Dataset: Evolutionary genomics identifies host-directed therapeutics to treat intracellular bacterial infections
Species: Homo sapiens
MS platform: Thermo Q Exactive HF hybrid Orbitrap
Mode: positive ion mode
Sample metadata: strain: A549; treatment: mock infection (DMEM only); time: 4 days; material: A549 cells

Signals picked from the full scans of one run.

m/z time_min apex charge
224.1756 10.31 8.8e5 -
369.3513 10.31 8.3e5 -
1018.8797 10.32 8.7e6 -
964.8227 10.32 2.1e6 -
1432.0246 10.32 2.1e6 1
969.7315 10.32 1.1e6 -
990.8384 10.33 1.9e6 -
844.7387 10.33 8.3e5 -
1032.8952 10.34 7.6e6 1
953.7574 10.34 5.2e6 1
1458.0416 10.34 4.4e6 1
1480.0191 10.34 3.3e6 1
778.7283 10.34 2.8e6 1
989.8292 10.34 1.7e6 -
237.2030 10.34 1.4e6 -
237.1954 10.34 1.3e6 -
604.5378 10.34 1.2e6 -
1052.8528 10.34 1.1e6 1
237.4535 10.34 9.4e5 -
237.4465 10.34 9.1e5 -
1019.8828 10.34 6.7e6 -
804.7439 10.34 3.9e6 -
963.8173 10.34 3.6e6 -
929.8352 10.34 3.3e6 -
1004.8639 10.34 1.8e6 1
806.7519 10.34 8.7e5 -
538.5390 10.34 7.9e5 -
874.2384 10.35 8.7e5 -
878.7601 10.36 6.9e6 1
1421.0194 10.36 7.9e5 -
1044.8958 10.37 1.2e6 -
840.7132 10.37 1.2e6 -
904.7771 10.37 3.4e6 1
666.6873 10.37 1.1e6 -
873.2254 10.37 8.0e5 -
956.8066 10.38 9.1e6 1
930.7918 10.38 4.1e6 -
805.7471 10.38 2.1e6 -
488.4058 10.38 1.1e6 -
893.6998 10.39 1.9e6 -
1482.0313 10.39 1.7e6 -
1059.9142 10.39 9.8e5 -
931.7943 10.40 3.1e6 -
955.8507 10.40 2.8e6 -
1501.0841 10.41 2.4e6 1
639.6590 10.41 8.1e5 -
839.7096 10.42 1.7e6 -
954.8461 10.42 3.9e6 -
1027.8503 10.42 1.6e6 1
509.4929 10.42 1.2e6 -
865.7256 10.43 2.9e6 1
224.6989 10.43 1.7e6 2
224.6919 10.43 1.6e6 2
224.9495 10.43 1.2e6 -
224.9429 10.43 1.1e6 -
1058.9112 10.43 1.1e6 -
936.8003 10.44 8.1e6 1
919.7150 10.44 1.7e6 1
941.8327 10.44 1.3e6 -
327.0078 10.44 1.2e6 -
903.7415 10.45 1.1e7 1
1008.8945 10.45 6.9e6 1
859.7159 10.45 2.3e6 1
938.8572 10.45 1.5e6 1
979.7718 10.45 1.1e6 1
956.7717 10.45 8.8e5 -
895.7929 10.45 8.4e5 -
891.7405 10.45 1.9e6 1
828.7458 10.45 1.5e6 -
548.5039 10.45 1.5e6 -
1464.0709 10.45 1.1e6 -
894.7911 10.45 8.6e5 -
868.7756 10.45 8.4e5 -
964.8698 10.46 3.8e6 1
742.6500 10.46 2.2e6 1
990.8856 10.46 1.1e6 1
231.2029 10.46 1.0e6 -
929.7570 10.47 6.4e6 1
885.7308 10.47 4.4e6 1
535.5086 10.47 3.6e6 -
983.8251 10.47 3.1e6 1
911.7454 10.47 1.5e6 1
988.8326 10.47 1.1e6 -
997.8936 10.47 9.9e5 -
945.7290 10.47 9.5e5 1
521.5123 10.47 8.9e5 -
901.7062 10.47 8.3e5 -
972.8863 10.47 8.1e5 -
994.8790 10.47 7.2e6 1
829.7530 10.47 1.5e6 -
231.1962 10.47 1.0e6 -
1020.8959 10.48 3.2e6 -
301.7982 10.48 2.1e6 -
716.6340 10.48 1.9e6 1
1463.0662 10.48 1.1e6 -
609.5244 10.48 8.6e5 -
1000.8323 10.49 8.5e6 1
913.8908 10.49 5.1e6 1
982.8214 10.49 3.9e6 -
354.2849 10.49 3.5e6 -
